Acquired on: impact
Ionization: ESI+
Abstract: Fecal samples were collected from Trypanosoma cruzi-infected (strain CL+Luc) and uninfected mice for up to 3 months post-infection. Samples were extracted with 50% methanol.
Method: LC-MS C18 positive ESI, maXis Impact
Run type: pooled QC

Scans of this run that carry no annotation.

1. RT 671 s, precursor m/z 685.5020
Ion m/z       norm. int.
---------------------------
117.095       47
380.247       56
389.252       52
409.268       95
409.775       50
438.291       100
438.795       52
447.296       96
467.308       85
467.815       55
496.330       60
496.835       43
505.334       66
525.350       47
554.372       39
563.380       55
621.420       74
679.461       78
682.135       50
682.206       57
682.465       84
682.805       59

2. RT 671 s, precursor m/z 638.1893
Ion m/z       norm. int.
---------------------------
158.967       48
635.436       100
636.401       27
636.432       35

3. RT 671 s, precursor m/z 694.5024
Ion m/z       norm. int.
---------------------------
117.095       37
175.137       34
313.203       36
373.239       34
375.239       43
380.252       31
402.264       52
409.771       31
431.285       62
438.298       40
447.296       36
460.305       58
467.305       38
489.325       54
491.323       34
496.326       53
518.346       55
691.973       41
692.218       100
692.474       95
692.720       73
692.972       44

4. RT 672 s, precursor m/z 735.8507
Ion m/z       norm. int.
---------------------------
117.096       14
380.250       25
438.796       16
453.298       26
511.857       18
525.346       18
621.421       14
686.799       99
687.137       100
687.473       49
687.805       26
688.146       24
696.716       14
716.149       67
716.494       75
716.818       52
717.151       26
719.028       16
732.517       17
733.516       21

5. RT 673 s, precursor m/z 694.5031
Ion m/z       norm. int.
---------------------------
117.096       26
175.137       21
313.202       15
344.221       20
373.241       24
380.244       19
409.774       16
431.285       24
438.285       14
438.791       17
447.293       23
460.305       14
491.328       17
496.332       15
505.341       21
691.972       49
692.132       26
692.226       47
692.468       100
692.719       37
692.798       27
692.977       26

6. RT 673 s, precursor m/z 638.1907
Ion m/z       norm. int.
---------------------------
634.429       41
635.429       100
636.433       40

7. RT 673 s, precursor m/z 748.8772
Ion m/z       norm. int.
---------------------------
117.096       58
351.229       60
359.229       39
417.767       39
438.291       38
446.289       46
447.293       41
496.332       43
504.326       75
540.357       43
679.472       41
687.136       40
701.489       96
701.812       74
702.148       69
737.510       42
745.512       100
745.848       50
746.175       57
746.506       68
746.753       50
747.016       53

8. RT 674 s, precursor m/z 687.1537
Ion m/z       norm. int.
---------------------------
380.249       50
389.251       54
409.268       61
438.289       81
447.294       63
467.311       67
496.330       58
505.334       56
525.353       44
563.378       52
621.416       57
679.457       62
685.452       100

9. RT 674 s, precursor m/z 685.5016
Ion m/z       norm. int.
---------------------------
117.094       52
175.137       33
380.247       64
389.251       87
409.268       92
409.769       38
438.289       87
438.792       47
447.295       83
467.311       100
467.813       37
496.334       72
496.833       33
505.336       56
506.334       34
525.353       55
525.852       32
554.372       37
563.380       67
621.417       73
679.461       88
682.459       46

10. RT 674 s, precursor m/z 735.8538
Ion m/z       norm. int.
---------------------------
117.096       23
147.105       19
233.175       16
389.252       17
395.244       17
409.272       20
424.783       20
438.788       16
447.292       16
453.293       22
453.798       18
482.322       26
511.337       24
593.378       17
686.806       77
687.138       100
687.476       72
687.800       37
696.719       20
709.468       20
716.159       37
716.482       29

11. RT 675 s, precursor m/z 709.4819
Ion m/z       norm. int.
---------------------------
686.803       75
687.138       100
687.473       63
687.807       32
688.141       15
707.462       8
707.720       13
707.974       11

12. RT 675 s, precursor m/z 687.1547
Ion m/z       norm. int.
---------------------------
380.247       33
389.251       41
409.264       46
438.288       67
438.791       34
447.292       58
467.310       52
467.815       32
496.333       44
496.835       32
505.332       41
563.378       38
621.416       52
679.462       46
685.455       100

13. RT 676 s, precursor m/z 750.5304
Ion m/z       norm. int.
---------------------------
117.097       39
359.226       43
380.251       51
438.293       60
446.285       47
446.784       62
447.303       42
475.304       68
489.326       40
496.833       47
504.324       59
505.334       46
562.367       53
591.391       37
621.429       46
686.803       68
687.147       100
687.471       39
701.483       52
735.840       37
736.012       66
737.506       43

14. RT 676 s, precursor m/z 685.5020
Ion m/z       norm. int.
---------------------------
117.095       57
157.107       40
186.128       47
371.244       37
380.249       61
389.252       72
409.269       90
409.774       41
438.290       88
438.792       44
447.295       100
467.311       94
467.812       47
496.332       65
496.836       46
505.337       72
525.352       39
525.854       48
563.376       73
621.417       66
679.462       91
680.462       53

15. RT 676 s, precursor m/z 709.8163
Ion m/z       norm. int.
---------------------------
686.802       86
687.139       100
687.472       68
687.808       30
688.138       12
706.485       5
707.468       8
707.718       7
707.969       9
708.223       5

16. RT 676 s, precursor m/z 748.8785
Ion m/z       norm. int.
---------------------------
165.105       44
409.269       74
417.269       41
446.289       65
467.312       55
475.307       84
504.330       43
505.327       47
511.325       45
525.350       50
621.411       51
686.795       50
687.142       90
687.474       46
701.807       70
702.484       70
745.171       74
745.496       87
745.838       47
746.507       100
746.765       57
747.013       93

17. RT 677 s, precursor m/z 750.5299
Ion m/z       norm. int.
---------------------------
351.228       61
388.248       49
389.254       66
402.256       58
409.267       70
438.290       65
446.289       100
447.294       65
467.306       62
504.333       79
505.338       58
533.343       47
621.412       49
679.462       78
686.804       79
687.137       92
701.474       71
701.817       66
735.496       78
735.830       55
737.503       65
747.002       52

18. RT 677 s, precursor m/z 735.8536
Ion m/z       norm. int.
---------------------------
175.139       20
233.177       19
389.252       20
395.256       24
409.270       33
419.265       21
424.273       27
438.293       27
453.298       48
453.802       18
467.304       20
482.313       27
482.814       23
496.332       26
511.335       34
569.372       30
686.805       79
687.136       100
687.471       84
687.802       36
709.481       24
733.489       18

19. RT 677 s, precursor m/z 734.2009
Ion m/z       norm. int.
---------------------------
117.096       28
395.257       28
409.267       34
419.258       25
424.278       28
438.289       26
453.296       37
467.312       36
482.316       34
496.334       26
496.830       21
505.339       20
511.339       23
540.359       26
563.383       22
598.902       23
679.462       23
686.802       100
687.136       90
687.473       32
687.805       29
731.498       23

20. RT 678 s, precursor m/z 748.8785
Ion m/z       norm. int.
---------------------------
117.096       49
409.269       68
417.269       50
438.285       59
438.802       46
447.293       46
467.311       52
475.306       48
504.335       56
533.356       46
562.369       50
686.806       100
687.137       65
687.470       60
687.810       58
701.480       59
737.495       46
745.177       68
745.504       66
746.510       77
746.755       63
747.022       67

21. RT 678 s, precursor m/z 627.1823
Ion m/z       norm. int.
---------------------------
90.982        57
226.954       38
624.029       37
624.450       100

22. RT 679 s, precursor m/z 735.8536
Ion m/z       norm. int.
---------------------------
99.086        20
117.095       37
366.231       20
389.257       27
395.251       20
395.753       18
409.269       35
419.265       21
424.278       20
447.295       19
453.304       28
467.322       21
482.309       19
496.331       30
540.357       24
563.373       23
679.462       21
686.799       50
687.140       100
687.474       56
687.809       23
733.237       34

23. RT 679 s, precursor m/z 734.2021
Ion m/z       norm. int.
---------------------------
117.094       28
157.128       24
389.255       29
395.257       30
424.783       27
438.290       48
447.289       26
453.290       30
467.314       36
482.315       35
482.816       21
496.335       22
540.359       20
540.855       26
651.429       22
679.468       25
686.807       100
687.139       93
687.478       43
709.471       28
714.238       21
731.166       28

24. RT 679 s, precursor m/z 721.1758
Ion m/z       norm. int.
---------------------------
117.095       29
132.106       59
175.136       31
176.069       27
402.263       34
402.760       24
409.268       27
431.272       34
467.312       33
496.336       42
563.390       24
701.483       99
701.810       100
702.148       65
702.482       39
703.221       53
703.733       25
718.467       42
718.742       37
718.978       50
719.227       36
719.469       50

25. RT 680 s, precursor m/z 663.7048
Ion m/z       norm. int.
---------------------------
158.968       38
660.190       100
660.447       56
660.686       32
661.445       54

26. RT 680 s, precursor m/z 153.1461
Ion m/z       norm. int.
---------------------------
96.086        13
98.088        3
110.086       3
111.097       3
124.093       3
125.113       8
153.143       100

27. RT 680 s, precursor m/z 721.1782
Ion m/z       norm. int.
---------------------------
115.081       31
175.140       30
313.205       32
373.245       30
389.253       36
438.295       43
447.303       39
467.307       33
489.324       31
518.349       31
554.872       39
563.377       40
701.473       100
701.823       69
702.144       57
702.488       40
702.969       33
703.480       42
718.477       47
718.734       55
719.228       38
719.478       40

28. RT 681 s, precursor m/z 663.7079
Ion m/z       norm. int.
---------------------------
158.966       100
226.955       86
548.356       71
660.181       90
660.427       83
661.430       94

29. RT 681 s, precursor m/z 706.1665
Ion m/z       norm. int.
---------------------------
438.291       4
686.204       4
686.806       100
687.139       90
687.472       50
687.808       32
688.145       7
688.473       6
702.481       15
702.811       13
702.977       26
703.150       9
703.229       38
703.478       32
703.725       14
703.977       9
704.230       5

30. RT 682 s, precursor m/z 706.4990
Ion m/z       norm. int.
---------------------------
679.461       6
686.805       100
687.139       78
687.470       65
687.806       26
688.141       6
688.472       5
702.810       6
702.930       5
702.980       21
703.162       7
703.225       18
703.477       28
703.724       14
703.988       4
704.226       6

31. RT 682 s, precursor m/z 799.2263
Ion m/z       norm. int.
---------------------------
117.097       47
226.956       88
389.252       49
409.766       100
438.288       48
554.869       44
679.457       52
687.146       65
687.465       47
706.145       49
720.825       55
721.154       98
735.497       62
735.838       89
750.509       92
750.849       53
795.539       57

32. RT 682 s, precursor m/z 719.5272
Ion m/z       norm. int.
---------------------------
117.096       44
175.136       46
371.237       37
373.238       42
409.269       46
431.288       38
438.288       55
438.790       51
460.300       46
467.312       37
489.320       44
489.822       48
518.344       36
563.381       38
621.417       49
665.445       57
679.453       46
703.226       45
716.161       58
716.496       100
716.833       59
717.975       38

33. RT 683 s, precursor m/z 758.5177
Ion m/z       norm. int.
---------------------------
701.808       6
706.139       7
706.485       8
707.157       4
735.502       77
735.839       100
736.169       67
736.502       33
736.845       15
755.180       5
755.247       5
755.497       10
755.859       4

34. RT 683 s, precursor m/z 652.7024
Ion m/z       norm. int.
---------------------------
226.954       27
439.283       49
474.655       28
511.855       31
649.185       40
649.423       100
649.944       34
650.417       63

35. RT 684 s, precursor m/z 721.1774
Ion m/z       norm. int.
---------------------------
402.265       78
431.277       78
431.787       81
438.286       100
447.295       88
460.304       77
460.807       73
489.325       90
491.322       75
496.333       65
496.832       80
505.335       81
518.339       64
518.845       64
525.352       89
702.967       74

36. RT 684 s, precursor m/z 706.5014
Ion m/z       norm. int.
---------------------------
389.252       11
409.272       11
438.290       11
447.294       16
467.310       13
467.811       13
505.333       12
525.352       8
679.458       10
685.955       9
686.474       8
686.806       100
687.139       97
687.474       57
687.808       25
688.149       8
702.826       7
702.974       44
703.227       57
703.478       62
703.732       17
703.977       17

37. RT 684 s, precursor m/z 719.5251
Ion m/z       norm. int.
---------------------------
117.096       57
409.270       51
431.280       53
433.278       29
438.288       31
447.294       44
460.303       100
467.317       51
467.817       33
489.320       54
491.319       29
496.334       40
525.352       30
547.368       40
607.408       44
621.416       40
665.453       51
716.143       31
716.302       30
716.491       51

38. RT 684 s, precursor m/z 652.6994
Ion m/z       norm. int.
---------------------------
405.245       38
447.294       37
649.178       34
649.417       100
650.425       68

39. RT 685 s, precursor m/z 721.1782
Ion m/z       norm. int.
---------------------------
117.094       62
157.126       66
344.220       82
373.242       64
380.248       67
431.287       71
433.283       76
438.794       63
447.296       67
460.307       100
467.315       62
489.324       92
489.827       67
496.330       66
518.347       66
525.348       66
621.418       67

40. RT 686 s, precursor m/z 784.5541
Ion m/z       norm. int.
---------------------------
439.780       30
446.292       33
468.305       38
504.825       32
706.834       30
720.827       60
721.172       39
735.488       44
735.836       100
736.186       50
780.183       28

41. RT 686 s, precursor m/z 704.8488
Ion m/z       norm. int.
---------------------------
186.128       24
313.201       22
389.251       44
409.271       42
438.293       36
447.296       23
467.313       55
467.810       21
496.332       21
496.835       23
505.334       34
563.385       23
621.428       45
679.466       25
686.803       45
687.141       31
701.482       66
701.816       100
702.158       53
702.495       27
702.979       86
703.231       77

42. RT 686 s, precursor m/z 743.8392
Ion m/z       norm. int.
---------------------------
686.806       8
687.140       7
687.479       6
687.807       4
720.829       64
721.163       100
721.499       73
721.832       39
722.168       8
740.260       4
740.836       5

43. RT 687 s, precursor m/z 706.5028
Ion m/z       norm. int.
---------------------------
313.199       27
380.255       42
389.250       39
409.273       53
409.774       30
438.293       68
447.295       36
467.311       89
496.332       53
496.832       26
505.339       47
554.374       42
563.371       32
621.417       40
679.467       56
686.806       51
687.146       76
687.477       38
702.978       50
703.224       100
703.481       47
703.731       50

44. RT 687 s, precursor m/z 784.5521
Ion m/z       norm. int.
---------------------------
226.955       32
380.251       41
417.767       31
497.329       51
555.867       31
613.896       37
706.153       35
706.491       68
706.821       70
720.829       100
721.511       40
735.840       63
783.015       35

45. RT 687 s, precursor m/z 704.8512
Ion m/z       norm. int.
---------------------------
117.096       31
313.203       31
380.251       39
389.251       40
409.273       59
438.291       62
438.793       36
447.295       50
467.316       37
467.817       30
496.332       53
496.834       48
505.339       41
525.357       30
563.374       39
621.419       54
687.143       32
701.485       43
701.816       74
702.151       39
702.974       62
703.233       100

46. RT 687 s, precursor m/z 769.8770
Ion m/z       norm. int.
---------------------------
175.139       20
226.955       18
380.249       22
446.282       17
505.338       19
700.018       19
706.157       25
706.829       39
720.834       100
721.161       30
721.490       68
721.838       46
750.181       19
750.509       31
766.890       19
768.178       17

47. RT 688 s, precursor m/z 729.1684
Ion m/z       norm. int.
---------------------------
706.154       91
706.490       100
706.823       74
707.158       44
707.493       15
726.152       5
726.482       4
726.825       5

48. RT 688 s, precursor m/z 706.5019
Ion m/z       norm. int.
---------------------------
117.095       55
380.248       66
389.256       62
409.266       75
409.770       52
438.290       99
438.793       56
447.295       100
467.312       78
467.811       49
496.330       99
496.835       46
505.335       81
525.353       62
563.378       59
621.418       62
679.461       89
680.464       48
686.802       54
702.977       48
703.226       80
703.484       62

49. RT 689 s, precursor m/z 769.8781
Ion m/z       norm. int.
---------------------------
157.126       18
165.102       18
226.951       20
331.221       14
388.249       16
402.264       15
447.291       14
475.310       26
475.818       15
496.337       14
518.846       16
533.355       19
591.393       19
598.405       14
679.458       14
706.149       28
706.488       33
720.824       73
721.160       100
721.505       39
721.827       14
750.761       16

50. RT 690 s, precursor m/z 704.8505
Ion m/z       norm. int.
---------------------------
117.097       36
186.127       38
380.248       52
389.252       46
409.270       76
409.771       45
438.288       100
438.790       44
447.297       59
467.311       92
467.811       50
496.328       53
496.834       44
505.336       64
525.350       67
525.855       38
554.374       31
563.381       64
621.416       37
679.462       55
702.974       50
703.221       50

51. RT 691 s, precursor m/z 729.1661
Ion m/z       norm. int.
---------------------------
706.151       68
706.484       100
706.820       54
707.156       26
707.487       9

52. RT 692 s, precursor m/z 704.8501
Ion m/z       norm. int.
---------------------------
117.096       46
157.107       32
175.137       42
186.128       33
371.244       41
380.249       54
389.254       60
409.270       73
409.773       40
438.292       100
447.294       79
467.312       96
467.810       44
496.334       85
505.339       61
525.354       67
554.371       51
563.377       58
621.419       62
679.463       67
702.978       40
703.226       62

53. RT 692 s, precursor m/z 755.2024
Ion m/z       norm. int.
---------------------------
157.128       15
226.955       20
453.301       29
453.803       26
454.302       20
482.318       22
511.333       16
593.395       16
706.150       64
706.486       100
706.822       93
707.153       83
735.503       34
737.506       16
752.502       18

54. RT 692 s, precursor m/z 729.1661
Ion m/z       norm. int.
---------------------------
706.154       81
706.488       100
706.822       62
707.155       31
707.494       11
726.171       4

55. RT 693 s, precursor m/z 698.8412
Ion m/z       norm. int.
---------------------------
117.095       45
186.128       27
313.198       25
351.226       38
371.250       28
380.246       36
389.253       55
409.269       92
409.770       39
437.285       28
438.291       89
438.794       59
447.294       84
467.312       100
496.329       88
496.838       56
505.336       35
525.354       43
525.854       30
553.358       26
554.375       37
583.400       27

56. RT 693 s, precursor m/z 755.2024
Ion m/z       norm. int.
---------------------------
215.154       11
395.248       11
409.268       13
424.275       14
438.290       13
438.787       11
453.299       13
453.798       10
467.307       12
467.819       12
496.319       12
511.335       14
525.871       9
706.152       85
706.488       100
706.820       70
707.155       27
707.494       10
711.952       9
735.840       10
737.495       15
753.495       14

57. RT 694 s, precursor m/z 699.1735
Ion m/z       norm. int.
---------------------------
117.097       26
175.136       27
313.199       30
342.222       31
351.231       26
371.244       35
380.247       75
389.253       36
408.264       25
409.269       78
409.779       26
438.293       100
438.793       49
447.296       62
467.309       81
467.815       54
496.328       72
505.341       31
525.352       52
525.850       32
563.378       26
679.458       31

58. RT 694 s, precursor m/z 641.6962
Ion m/z       norm. int.
---------------------------
115.081       100

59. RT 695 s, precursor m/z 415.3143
Ion m/z       norm. int.
---------------------------
412.308       67
412.341       43
413.324       100

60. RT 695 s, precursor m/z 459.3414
Ion m/z       norm. int.
---------------------------
90.981        20
163.006       19
456.334       83
456.362       82
457.344       100

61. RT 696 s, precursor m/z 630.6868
Ion m/z       norm. int.
---------------------------
628.408       100

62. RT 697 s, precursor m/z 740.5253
Ion m/z       norm. int.
---------------------------
438.805       24
447.301       26
467.316       28
489.322       41
518.842       27
525.854       24
700.210       30
720.818       43
721.162       100
721.497       69
721.829       30
737.270       31
737.494       89
738.481       32
739.010       32

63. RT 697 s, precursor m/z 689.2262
Ion m/z       norm. int.
---------------------------
115.078       14
166.132       17
447.301       15
468.303       19
685.696       19
686.803       86
687.141       100
687.472       40
